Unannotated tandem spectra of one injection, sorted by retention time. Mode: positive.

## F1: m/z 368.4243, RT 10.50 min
strong (>30%): 368.4248 324.3266
medium (5-30%): 339.9753 161.1414 96.0835 83.0853 346.9824 362.0123 95.0826 178.1333 227.1534 324.0000 106.0527 323.8283 140.0695 129.9046 140.9626 325.3316 362.8865 151.0787 221.1743 349.3194 183.1829 184.8876 294.1293 339.1292 213.1192 99.8651

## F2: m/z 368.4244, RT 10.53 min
strong (>30%): 368.4261
medium (5-30%): 324.3281 270.3042 97.1071 328.3077 349.3337 366.4012 324.3756 198.9655 184.0852 198.9935 200.1308 189.1906 104.0052 321.3253 109.0998 119.0855 347.6563 191.0187 186.9851

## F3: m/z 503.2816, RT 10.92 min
strong (>30%): 503.2848 400.2344
medium (5-30%): 501.3413 457.2645 121.0281 168.9033 90.9794 241.1063 232.9475 501.3865 311.2143 352.9946 335.2188 415.2881 137.0413 231.0975 221.0347 301.2036 176.0640 184.8921 190.9002 296.8997 500.3606 215.1227 272.2451 458.2777 501.4211 241.0260

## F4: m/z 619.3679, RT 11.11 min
strong (>30%): 619.3657
medium (5-30%): 617.4034 616.5843 204.9827 190.0145 151.0077 162.0509 505.0995 162.9911 553.4019 503.2517 515.3459 557.4918 125.0968 481.2641 198.0860 489.4082 584.3641 616.4899 223.8755 321.1436 340.2756 574.1498 313.1768 371.2419 560.5139 574.9884 184.8979

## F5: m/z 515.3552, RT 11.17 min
strong (>30%): 515.3566
medium (5-30%): 135.0017 426.1104 292.2032 387.2614 247.1263 357.2052 273.1818 336.7968 381.7969 142.9689 181.0853 469.4409 513.4175 176.0648 261.0288 181.9476 226.9410 256.2559 271.0929 299.1040 184.8842 412.2774 284.2590 315.1839 321.2404 258.2645 360.7242

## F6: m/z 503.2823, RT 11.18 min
strong (>30%): 503.2787
medium (5-30%): 399.2408 501.3726 501.4261 162.0545 176.0631 300.0494 363.0337 281.3133 457.2699 135.0060 126.0278 242.8476 401.2394 385.2087 273.1252 501.4603 220.9582 184.8883 191.0241 279.2200 458.2572 320.8655 315.2148 326.3187 422.9721 332.1908 353.2566

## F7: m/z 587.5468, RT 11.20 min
strong (>30%): 587.5473
medium (5-30%): 184.8920 344.7667 552.9657 380.7383 117.0892 244.1686 175.1315 80.9481 522.3948 432.9931
weak (<5%): 508.9926 158.9657 177.1100 256.8596 293.0115 533.5073 190.9023 469.7834 488.3477 197.0349 282.9823 539.5253 223.9761 274.9214 517.3638 548.8692 567.3620

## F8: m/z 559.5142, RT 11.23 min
strong (>30%): 559.5181
medium (5-30%): 346.1566 284.8423 514.1865 226.9554 285.8155 425.0556 185.8894 515.3175 429.7199 263.2520 457.2807 187.0937 427.3250 493.2281 283.2637 516.3191 556.4312 107.9638 232.9843 293.0015 275.0834 357.0815 421.2772 423.1888 326.2971 444.1169 551.8875

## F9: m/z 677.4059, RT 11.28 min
strong (>30%): 677.4061
medium (5-30%): 216.9185 675.3852 233.9130 206.9904 467.3044 267.9193 430.8072 302.2251 384.8994 538.4216 242.2824 542.9005 312.8290 364.9743 631.4133 644.4268 675.4304 81.0661 176.0625 623.9182 87.0422 117.0912 365.0731 386.1874 264.8405 511.8482 371.1486

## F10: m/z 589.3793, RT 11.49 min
strong (>30%): 587.5475
medium (5-30%): 216.9231 115.0781 405.9430 200.1218 336.9460 362.9496 320.8471 181.9585 287.1338 176.0587 374.8192 284.8143 210.8956 245.9922 252.7979 267.0484 453.1219 196.8647 253.9687 482.0120 217.0395 252.8737 409.9177 544.3425 240.0271 106.9673 259.8919

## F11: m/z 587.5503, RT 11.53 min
strong (>30%): 587.5486
medium (5-30%): 189.0202 176.0674 425.1767 197.0303 133.0869 325.2217 371.1699 218.9218 244.9531 303.1780 90.9770 184.8923 165.9230 264.2653 282.8833 331.1456 284.8291 299.2554 93.0698 218.0374 256.9214 80.9521 116.9887 179.0261 186.9583 473.2344 157.1244

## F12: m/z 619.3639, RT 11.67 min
strong (>30%): 619.3620 616.5862
medium (5-30%): 216.9216 184.8906 265.0224 342.7843 162.9960 226.9613 616.6373 80.9447 139.0337 511.7057 617.3779 511.3415 284.8315 553.0320 249.9366 330.8479 573.3688 594.3965 158.9607 304.9726 135.0059 190.9718 246.9288 362.2310 313.1253 449.2506

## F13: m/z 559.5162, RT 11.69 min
strong (>30%): 559.5142
medium (5-30%): 515.3232 226.9470 264.2694 322.9657 557.3992 120.9865 163.0000 273.1477 543.2625 354.9730 349.0170 148.9867 311.2949 282.2938 265.2680 192.0003 206.7791 421.2438 473.2928 242.8506 186.9901 181.9602 343.7709 352.2517 162.0464 515.3808 48.9764

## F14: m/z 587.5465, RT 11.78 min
strong (>30%): 587.5438
medium (5-30%): 216.9262 314.8695 363.0742 158.9653 177.0067 491.0217 176.0585 226.9487 270.9637 385.1752 585.5496 448.9672 315.1804 90.9736 421.2323 169.0503 225.2331 80.9463 146.9095 584.3716 584.4870 209.1208 317.1615 318.9908 489.0899 200.9563 223.8777

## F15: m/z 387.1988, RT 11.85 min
strong (>30%): 387.2003
medium (5-30%): 341.1888 283.1502 160.0329 176.0592 123.1126 280.1012 200.0662 169.0070 281.1435 271.0695 385.2561 249.8143 343.2044 324.3249 385.1778 309.1355 162.0408 169.0484 320.1790 342.2072 333.6746

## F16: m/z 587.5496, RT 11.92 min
strong (>30%): 587.5500 246.9330
medium (5-30%): 216.9255 90.9762 158.1279 226.9593 177.0635 146.0853 241.0860 554.8637 119.9356 270.8642 402.9032 451.2730 52.0177 250.1734 216.0930 173.9376 459.1872 459.0211 381.9749 520.2621 215.0685 401.4322 299.0357 286.8392 254.9786 421.2299

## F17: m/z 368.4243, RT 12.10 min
strong (>30%): 368.4261 324.3211
medium (5-30%): 349.3152 176.0724 79.0530 216.9230 181.1679 304.1474 166.1559 231.0890 147.1126 342.2514 73.0984 243.2166 119.8699 135.0061 184.1824 132.9789 325.3270 184.8845 258.9642 109.0957
weak (<5%): 312.0503 350.3116 366.0476

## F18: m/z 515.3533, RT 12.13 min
strong (>30%): 515.3552
medium (5-30%): 469.3031 283.2628 323.9553 173.8032 333.9031 154.9191 134.9904 336.8137 250.8647 273.7947 118.9705 207.2028 393.1813 452.0275 412.2965 176.0670 263.0844 323.1021 140.0693 450.9757 107.9628 242.8910 513.4116 280.9633 119.9982 224.1491 148.9821

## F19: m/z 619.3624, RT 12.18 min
strong (>30%): 619.3591
medium (5-30%): 457.2726 216.9189 452.2789 175.9527 616.5803 475.3347 552.9080 617.3740 158.9649 313.2013 412.8961 520.2691 176.0716 609.3310 573.3895 97.0087 602.4368 185.1537 551.9735 559.5135 371.9717 571.2875 164.0196 272.9071 510.9707 282.8276 482.9624

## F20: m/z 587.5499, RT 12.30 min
strong (>30%): 587.5485 216.9253
medium (5-30%): 383.2767 350.8553 90.9741 351.0042 175.1321 352.6822 453.2379 230.9925 298.0253 529.0192 226.9581 259.9153 294.9277 539.1349 176.0646 317.9175 585.4129 286.9968 451.1328 500.9584 585.2061 193.1541 281.8976 324.8900 448.9947 311.3171

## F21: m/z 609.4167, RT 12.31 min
strong (>30%): 609.4175
medium (5-30%): 216.9234 607.5225 197.0721 158.9687 356.0653 181.9530 297.0620 81.0684 162.0614 157.1194 80.9467 148.1296 176.0621 441.2255 569.1605 224.9629 251.9370 411.2690 572.1379 574.3796 588.9249 312.0496 311.3037 325.0210 347.0013 548.9835 248.9296

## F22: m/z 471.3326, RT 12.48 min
strong (>30%): 471.3298
medium (5-30%): 308.8195 162.9973 140.9776 288.1884 120.9876 257.1297 469.3860 134.0225 176.0667 332.9908 87.9774 415.3161 242.3044 341.1034 221.8295 356.1870 403.1679 314.2191 467.0085 429.2987 291.3421 300.9441 135.0047 469.1287

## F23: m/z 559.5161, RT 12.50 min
strong (>30%): 559.5209
medium (5-30%): 226.9473 515.3129 200.9531 222.9756 177.1187 184.8859 267.8502 380.8640 248.9263 254.9813 493.2071 357.1462 259.9796 349.1559 557.4083 218.9169 239.0282 216.9272 310.8369 154.9293 192.0066 441.2070 474.2726 513.3091 557.4427 429.9970 366.1127

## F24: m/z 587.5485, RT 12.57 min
strong (>30%): 587.5526
medium (5-30%): 226.9498 403.1894 565.9063 585.5259 443.3343 586.0234 171.0106 236.9212 390.0897 90.9778 193.1236 233.9140 572.3035 184.8872 242.3029 121.0743 200.8627 158.9649 216.9169 268.8106 471.8206 585.4172 525.4950 565.3909 566.8714 293.8633 348.9883

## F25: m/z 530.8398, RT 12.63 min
strong (>30%): 226.9501 158.9647
medium (5-30%): 325.0312 266.9290 120.9921 269.9939 343.3997 222.9694 487.4228 528.4383 530.8436 104.0012 135.0029 488.9908 252.8682 242.2813 175.0373 395.1945 459.9018 192.9192 227.9570 317.8818 297.8672 461.4335 459.9359 487.2823 255.9850 446.9790

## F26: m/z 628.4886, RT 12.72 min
strong (>30%): 560.4984 561.5052
medium (5-30%): 562.5029 97.0661 158.9655 625.4263 371.2421 216.9640 176.0619 352.9470 215.0621 241.1409 395.8469 470.3063 552.1684 115.0808 217.0782 626.3162 297.9633 625.5522 96.9192 157.1217 280.2577 343.1273 391.0797 120.0245 218.9244 226.9497

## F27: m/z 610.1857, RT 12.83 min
strong (>30%): 355.0703 221.0841 239.0939 356.0736 344.9735 285.0091 400.9888 357.0670
medium (5-30%): 299.0618 281.0491 415.0338 419.9881 418.9910 300.0620 287.0059 87.0436 416.0362 357.1093 358.0617 286.0184 149.0405 167.0573 401.9932 135.0046 298.0328 240.0976 67.9331 268.0004

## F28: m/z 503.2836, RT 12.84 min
strong (>30%): 503.2827 457.2781
medium (5-30%): 162.9993 176.0692 391.1949 193.0855 284.8295 357.2596 218.9221 501.3490 399.2418 371.1727 391.0651 415.7240 385.0582 294.1301 80.9468 458.2754 480.0050 162.0504 297.0727 224.8738 308.9548 459.2895 135.0012 179.1859 421.2178 140.9559

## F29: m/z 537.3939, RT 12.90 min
strong (>30%): 537.3940 264.2661
medium (5-30%): 282.2773 176.0641 265.2717 283.2821 381.8758 264.3074 361.0172
weak (<5%): 175.0132 81.0698 158.9663 226.9551 233.0356 284.8178 504.4688 223.0876 471.7849 281.2897 163.0568 244.0724 266.2792 146.8688 309.0999 473.3319 208.9430 216.9342 252.2648

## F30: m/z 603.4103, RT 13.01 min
strong (>30%): 537.3920 603.4041
medium (5-30%): 538.3992 537.4594 355.1698 242.2774 276.7982 537.2130 536.8951 121.0637 537.6000 599.4744 601.4227 297.2748 539.4013 541.2520 561.4197 600.5543 601.4657 197.1058 601.1839 401.2450 490.3646 537.0010 423.1783 471.2651 601.3740 511.3842

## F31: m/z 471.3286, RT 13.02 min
strong (>30%): 471.3297
medium (5-30%): 469.3887 423.8976 272.1117 469.4235 427.2603 468.4077 427.2891 426.7756 454.4026 426.8125 191.1977 461.4511 201.9632 380.9610 407.2916

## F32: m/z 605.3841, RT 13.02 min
strong (>30%): 537.3954 603.4052 538.3973
medium (5-30%): 539.4036 418.9924 334.9654 542.4357 165.0918 426.1844 560.8820 342.3953 143.0164 540.4560 538.0280 485.7746 603.4614 537.2029 289.0786 369.1924 499.2649 502.3032 541.5287 586.5248 539.3980 532.2156 538.4474 539.4814 602.3533

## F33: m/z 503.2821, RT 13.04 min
strong (>30%): 503.2800
medium (5-30%): 252.2453 168.0802 457.2747 457.3338 422.6651 353.2301 501.3084 399.3375 458.2737 121.1025 247.1348 501.3756 399.2386 235.1342 501.4553 501.4953 478.8230 402.1314 347.1703 440.7755 499.7474
weak (<5%): 357.1901

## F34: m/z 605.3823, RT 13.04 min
strong (>30%): 537.3953 603.4112 538.3992
medium (5-30%): 539.3964 280.0241 401.2668 603.5178 349.1956 499.2276 132.0336 605.3907 364.2159 437.2394 529.7173 255.2312 219.0033 369.1911 542.1918 335.0698 367.2153 509.8499 539.5303 601.5270 537.9200 540.4125 540.6575
weak (<5%): 538.9579 541.2308

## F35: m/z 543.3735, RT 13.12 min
strong (>30%): 540.3981 541.4119
medium (5-30%): 541.5676 464.4737 541.4672 539.4371 184.0759 245.0136 270.9734 273.1932 540.6215 487.2947 474.9684 475.3541 329.1100 331.1149 350.6938 233.0101 501.3578 234.7799 331.2126 518.0024 153.1613 254.9638 499.2902 226.9454 297.3036 336.9678

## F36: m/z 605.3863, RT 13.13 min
strong (>30%): 537.3978 538.4001
medium (5-30%): 603.4065 603.2957 264.9238 90.9763 539.3992 200.9577 540.6013 274.2154 342.9522 190.9401 466.2307 510.9853 311.3044 167.0188 387.2973 417.2583 498.9648 442.3200 475.2879 175.1302 176.0601 306.9774 174.0402 493.7477 226.9538 301.7823

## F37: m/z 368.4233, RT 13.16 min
strong (>30%): 368.4240
medium (5-30%): 324.3283
weak (<5%): 148.0834 172.0910 325.3256 353.2083 98.9177 109.0977 252.8997 98.1028 184.1958 212.7593 311.1729 258.1650 176.0222 213.1103 329.3242 95.0825 230.1440 249.1801 315.2397 226.1208 327.0411 349.3113 184.8844 308.0599 231.7512 297.1265

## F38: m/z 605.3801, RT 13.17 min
strong (>30%): 537.3954 538.4017
medium (5-30%): 200.9495 603.4088 177.1131 336.9214 242.8465 603.4758 242.2859 331.1376 184.8871 204.0929 264.9256 268.9333 372.9751 537.4647 605.3790 218.9890 420.7962 493.1534 385.2012 361.8645 80.9483 169.9827 276.9297 475.2853 436.8703 539.3925

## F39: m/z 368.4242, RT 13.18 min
strong (>30%): 368.4235 324.3265
medium (5-30%): 184.8897 325.3357 324.3828 208.9579 329.7899
weak (<5%): 188.0795 185.8886 88.0085 149.1303 203.0464 271.1645 213.1195 133.0661 134.0194 198.2204 111.9756 243.0895 281.1003 299.8466 315.7907 366.1084 295.1665 322.2990

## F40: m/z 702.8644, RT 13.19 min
strong (>30%): 226.9509
medium (5-30%): 184.0719 158.9628 362.9270 430.9138 294.9397 227.9521 261.1601 342.8658 255.9796 296.8663 157.1241 190.0940 131.0695
weak (<5%): 159.9660 698.9279 313.2703 90.9740 343.2156 497.0104 158.0924 567.8993 184.9034 307.2720 670.9423 65.9035 77.1121 220.9526

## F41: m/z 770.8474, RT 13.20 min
strong (>30%): 226.9499 362.9268
medium (5-30%): 158.9656 498.9004 90.9764 294.9392 184.0718 430.9171 431.9181 363.0189 420.8845 227.9600 429.9059 363.9233 118.9706 472.9742 731.4863 590.0098 207.1400 292.0023 296.9964 639.4836 145.9936 280.8970 358.8346 728.4655 364.9075 472.9183

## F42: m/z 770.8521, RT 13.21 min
strong (>30%): 226.9503 430.9125 362.9243 158.9625
medium (5-30%): 498.9136 499.9189 560.3211 201.0515 731.4987 184.0750 294.9360 90.9762 160.9697 208.9176 430.8401 172.9658 200.9539 245.2141 140.1471 362.8454 301.2216 363.9284 235.8241 566.8880 537.4188 627.5187 450.8833 626.5203

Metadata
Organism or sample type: Mus musculus
Acquired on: maXis
This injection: material: duodenum tissue; method: C18 reverse phase, ESI positive, maXis impact HD; genotype: germ free; extract: methanol-water (7:3)
Data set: GF vs. SPF Mouse Duodenum
